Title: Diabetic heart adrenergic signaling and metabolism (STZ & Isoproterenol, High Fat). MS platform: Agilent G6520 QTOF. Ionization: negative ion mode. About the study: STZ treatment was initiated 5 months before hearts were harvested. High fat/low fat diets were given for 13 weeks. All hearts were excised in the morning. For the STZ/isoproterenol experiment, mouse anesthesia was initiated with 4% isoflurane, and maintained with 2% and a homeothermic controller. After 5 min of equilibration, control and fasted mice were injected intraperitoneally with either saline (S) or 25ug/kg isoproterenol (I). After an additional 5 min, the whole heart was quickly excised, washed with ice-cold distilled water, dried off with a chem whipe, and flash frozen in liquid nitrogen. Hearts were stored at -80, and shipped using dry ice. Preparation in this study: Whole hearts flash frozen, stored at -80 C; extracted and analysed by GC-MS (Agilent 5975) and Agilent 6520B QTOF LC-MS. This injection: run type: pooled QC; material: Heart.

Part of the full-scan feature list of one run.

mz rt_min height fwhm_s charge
248.959 29.58 1.0e3 10 -
461.734 29.60 1.0e3 24 -
810.514 29.63 1.1e3 29 -
232.910 29.63 1.0e3 24 -
863.532 29.63 9.2e2 20 -
519.090 29.63 9.0e2 83 1
778.518 29.63 8.4e2 74 -
603.938 29.65 1.0e3 69 -
832.541 29.65 9.7e2 32 -
991.920 29.67 8.6e2 32 -
233.034 29.70 9.9e2 26 -
890.530 29.70 9.7e2 58 -
945.476 29.72 2.1e3 63 1
809.517 29.72 1.2e3 8 -
944.482 29.73 2.0e3 53 -
967.515 29.75 2.1e3 60 1
841.547 29.75 8.5e2 74 -
146.020 29.81 1.1e3 11 -
989.492 29.81 8.4e2 65 -
796.283 29.83 8.8e2 43 -
907.502 29.85 4.3e3 57 -
794.283 29.88 4.1e3 37 -
908.506 29.90 2.3e3 62 -
832.257 29.90 1.8e3 78 -
407.141 29.90 8.5e2 28 -
943.477 29.91 3.7e3 62 -
913.541 29.91 2.1e3 60 -
831.256 29.95 3.1e3 82 -
838.529 29.95 2.5e3 165 -
833.256 29.95 9.4e2 72 1
744.532 29.95 8.4e2 29 -
889.532 29.98 2.2e3 67 -
795.283 29.98 2.1e3 37 -
804.473 29.98 8.7e2 6 -
839.533 30.00 1.4e3 128 -
809.547 30.00 1.3e3 11 -
227.190 30.00 9.0e2 61 -
621.280 30.03 1.3e3 57 -
857.495 30.05 9.5e2 10 -
761.507 30.08 4.0e3 42 -
